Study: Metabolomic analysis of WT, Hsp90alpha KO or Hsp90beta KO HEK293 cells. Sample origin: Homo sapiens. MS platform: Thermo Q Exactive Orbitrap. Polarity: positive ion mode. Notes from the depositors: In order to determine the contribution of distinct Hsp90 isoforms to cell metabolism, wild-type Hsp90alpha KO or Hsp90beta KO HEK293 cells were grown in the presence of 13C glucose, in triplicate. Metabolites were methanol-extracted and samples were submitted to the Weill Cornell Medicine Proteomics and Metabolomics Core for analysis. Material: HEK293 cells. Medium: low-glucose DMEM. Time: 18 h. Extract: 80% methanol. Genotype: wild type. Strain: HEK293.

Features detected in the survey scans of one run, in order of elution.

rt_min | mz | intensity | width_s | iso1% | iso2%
9.62 | 132.109 | 1.6e5 | 19 | - | -
9.62 | 874.940 | 1.4e5 | 8 | - | -
9.62 | 132.097 | 1.4e5 | 13 | - | -
9.62 | 612.801 | 1.4e5 | 8 | 58 | -
9.62 | 744.370 | 9.7e4 | 11 | - | -
9.62 | 128.143 | 8.8e4 | 176 | - | -
9.62 | 103.242 | 6.8e4 | 6 | - | -
9.62 | 174.922 | 5.2e4 | 5 | - | -
9.62 | 787.924 | 4.7e4 | 7 | - | -
9.62 | 79.409 | 4.0e4 | 7 | - | -
9.62 | 79.878 | 3.9e4 | 5 | - | -
9.62 | 605.302 | 3.6e4 | 10 | - | -
9.62 | 86.344 | 3.5e4 | 8 | - | -
9.62 | 806.397 | 3.3e4 | 5 | - | -
9.64 | 798.414 | 2.4e5 | 7 | 53 | -
9.64 | 132.094 | 2.4e5 | 5 | - | -
9.64 | 863.948 | 1.9e5 | 7 | 61 | -
9.64 | 809.906 | 1.6e5 | 6 | 114 | -
9.64 | 929.483 | 1.0e5 | 6 | - | -
9.64 | 78.488 | 7.4e4 | 7 | - | -
9.64 | 187.399 | 7.2e4 | 5 | - | -
9.64 | 391.011 | 6.6e4 | 6 | - | -
9.64 | 416.185 | 4.9e4 | 12 | - | -
9.64 | 169.079 | 4.8e4 | 28 | - | -
9.64 | 741.359 | 4.7e4 | 7 | - | -
9.64 | 825.375 | 4.7e4 | 8 | - | -
9.64 | 196.492 | 4.6e4 | 6 | - | -
9.64 | 466.491 | 4.0e4 | 6 | - | -
9.64 | 234.098 | 3.2e4 | 83 | - | -
9.64 | 104.635 | 3.1e4 | 5 | - | -
9.66 | 715.592 | 2.7e5 | 8 | - | -
9.66 | 87.079 | 2.2e5 | 22 | - | -
9.66 | 249.156 | 2.0e5 | 12 | - | -
9.66 | 918.492 | 2.0e5 | 8 | - | -
9.66 | 132.110 | 1.8e5 | 8 | - | -
9.66 | 852.958 | 1.6e5 | 6 | 63 | -
9.66 | 473.182 | 1.5e5 | 8 | - | -
9.66 | 405.976 | 1.3e5 | 7 | - | -
9.66 | 131.870 | 1.2e5 | 23 | - | -
9.66 | 940.473 | 1.1e5 | 7 | - | -
